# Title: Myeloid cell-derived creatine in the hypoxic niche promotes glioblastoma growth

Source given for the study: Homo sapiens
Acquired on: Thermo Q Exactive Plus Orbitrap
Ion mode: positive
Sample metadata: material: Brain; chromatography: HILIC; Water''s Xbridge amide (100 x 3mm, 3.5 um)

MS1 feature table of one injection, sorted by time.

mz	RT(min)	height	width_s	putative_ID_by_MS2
116.066	8.87	1.0e7	15
116.067	8.87	9.5e6	10
117.068	8.87	4.6e6	8
332.254	8.87	3.0e6	14
70.065	8.90	4.0e7	10
150.076	8.90	8.4e6	17
373.127	8.90	5.3e6	10
64.016	8.90	2.6e6	31
282.119	8.94	3.0e7	12
258.064	8.94	1.8e7	12
79.990	8.94	3.4e6	46
240.054	8.94	3.1e6	12
296.020	8.94	2.7e6	12
255.145	8.97	3.7e6	12
83.060	9.03	1.2e7	46
254.069	9.03	9.7e6	10
105.110	9.07	8.7e6	27
72.081	9.10	6.5e6	17
137.071	9.13	2.4e7	16
162.076	9.13	5.8e6	10
106.086	9.13	4.0e6	8
228.098	9.13	2.7e6	15
117.074	9.16	4.1e6	16
230.096	9.19	1.9e7	15
246.133	9.23	6.3e6	15
106.086	9.23	5.0e6	17
215.139	9.26	1.4e7	19
218.102	9.26	5.4e6	15
134.081	9.29	3.6e7	14
220.118	9.29	7.0e6	17	C9H18NO5+
204.098	9.29	6.3e6	15
192.087	9.29	4.6e6	17
266.055	9.32	1.9e7	21
219.098	9.32	5.2e6	15
174.076	9.32	2.6e6	17
160.097	9.36	1.1e7	14	C7H14NO3+
248.113	9.36	3.4e6	19
229.155	9.39	1.9e8	41
241.155	9.39	7.9e6	41
204.087	9.39	5.2e6	17
